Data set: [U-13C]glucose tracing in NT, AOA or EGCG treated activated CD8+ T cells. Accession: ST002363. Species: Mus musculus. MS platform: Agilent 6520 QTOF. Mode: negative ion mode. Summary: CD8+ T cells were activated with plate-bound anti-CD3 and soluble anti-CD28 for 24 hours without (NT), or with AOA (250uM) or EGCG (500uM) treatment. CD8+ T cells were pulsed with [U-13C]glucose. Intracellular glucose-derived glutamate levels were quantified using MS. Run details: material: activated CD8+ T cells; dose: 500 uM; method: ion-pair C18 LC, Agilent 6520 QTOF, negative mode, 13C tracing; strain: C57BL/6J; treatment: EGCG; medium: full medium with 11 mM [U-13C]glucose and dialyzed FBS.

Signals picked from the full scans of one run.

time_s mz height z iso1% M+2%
131 244.999 1.1e3 - - -
132 369.004 1.1e3 - - -
132 401.009 1.3e3 - - -
132 329.000 1.1e3 - - -
132 393.004 1.4e3 - - -
132 234.997 1.2e3 - - -
133 337.011 1.3e3 - - -
133 234.994 1.1e3 - - -
133 375.003 1.4e3 - - -
133 281.001 1.3e3 - - -
133 345.000 1.2e3 - - -
134 306.999 1.4e3 - - -
134 177.007 1.7e3 - - -
135 391.002 1.5e3 - - -
135 250.999 1.3e3 - - -
135 351.002 1.3e3 - - -
135 278.991 1.3e3 - - -
136 244.995 1.7e3 - - -
136 319.001 1.5e3 - - -
136 173.010 1.4e3 - - -
136 379.001 1.2e3 - - -
136 274.996 1.2e3 - - -
136 439.007 1.4e3 - - -
136 71.013 1.9e3 - - -
136 335.002 1.1e3 - - -
137 358.999 1.6e3 - - -
137 268.996 1.5e3 - - -
137 387.012 1.4e3 - - -
137 381.000 1.4e3 - - -
137 389.001 1.2e3 - - -
137 273.011 1.7e3 - - -
137 194.994 1.8e3 - - -
137 330.998 1.5e3 - - -
137 230.997 1.4e3 - - -
137 327.002 1.2e3 - - -
137 343.002 1.6e3 - - -
137 191.004 1.1e3 - - -
138 339.004 1.8e3 - - -
138 244.993 1.6e3 - - -
138 393.002 1.5e3 - - -
